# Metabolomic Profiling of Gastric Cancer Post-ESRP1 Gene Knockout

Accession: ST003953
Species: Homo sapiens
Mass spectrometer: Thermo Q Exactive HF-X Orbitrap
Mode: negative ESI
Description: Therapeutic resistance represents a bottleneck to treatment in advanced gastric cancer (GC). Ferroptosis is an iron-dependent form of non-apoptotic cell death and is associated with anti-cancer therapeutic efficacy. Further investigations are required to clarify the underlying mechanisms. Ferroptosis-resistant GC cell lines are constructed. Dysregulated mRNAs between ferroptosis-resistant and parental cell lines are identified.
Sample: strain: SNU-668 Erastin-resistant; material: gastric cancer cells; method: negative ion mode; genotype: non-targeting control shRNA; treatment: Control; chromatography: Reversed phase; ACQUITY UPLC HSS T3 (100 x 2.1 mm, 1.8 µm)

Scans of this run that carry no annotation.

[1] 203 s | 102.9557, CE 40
55.7421, 10000

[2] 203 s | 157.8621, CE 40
61.9873, 578
70.9978, 1220
86.9927, 1804
102.9877, 2927
114.9876, 1727
125.8721, 893
130.9826, 10000
131.9837, 674
157.8623, 1331

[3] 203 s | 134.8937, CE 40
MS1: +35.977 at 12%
65.0138, 221
92.0243, 3721
99.9246, 598
134.8937, 10000

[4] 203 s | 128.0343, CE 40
52.4348, 1149
63.9141, 1254
64.7987, 1404
98.5891, 1177
103.8058, 1302
128.0344, 10000

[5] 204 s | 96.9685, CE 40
78.9580, 10000
79.9562, 1028

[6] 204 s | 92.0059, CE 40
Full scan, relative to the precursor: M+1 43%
60.4131, 9033
84.4520, 10000

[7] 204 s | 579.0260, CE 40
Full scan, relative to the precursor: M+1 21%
73.0526, 1066
78.9578, 10000
96.9684, 2793
111.0190, 2915
158.9233, 8281
254.9914, 1987
272.9531, 1598
303.1017, 1268
323.0283, 3083
402.9926, 7139
579.0266, 5640

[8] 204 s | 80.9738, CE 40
70.0770, 10000

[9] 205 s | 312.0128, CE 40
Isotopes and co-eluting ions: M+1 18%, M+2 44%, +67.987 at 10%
83.9928, 704
111.9878, 1080
125.0148, 593
129.9972, 601
139.9832, 2402
157.9935, 10000
158.9956, 1030
159.9938, 620
181.0062, 786
198.0323, 1166
217.9854, 743
219.9973, 698
230.0306, 709
238.0104, 779
284.0153, 408
303.1255, 822
312.0147, 7173

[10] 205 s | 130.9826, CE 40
102.9876, 10000
115.9194, 5186

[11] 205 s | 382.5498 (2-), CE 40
61.1268, 1740
71.6278, 1576
78.9582, 10000
89.6222, 1475
113.8706, 1481
134.0467, 7349
562.8816, 1852
573.2797, 1816
686.1387, 1793
722.7448, 1826

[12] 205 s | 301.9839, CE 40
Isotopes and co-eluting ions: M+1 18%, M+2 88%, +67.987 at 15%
92.9587, 1170
101.9594, 1082
110.9251, 773
129.9547, 2170
147.9644, 10000
148.9660, 898
149.9616, 2356
192.0072, 1509
215.2485, 869
217.9861, 4641
218.9886, 886
220.0014, 3596
221.0022, 1110
222.0003, 718
238.0144, 3296
240.0098, 578
255.9772, 600
273.9912, 569
301.9839, 9976
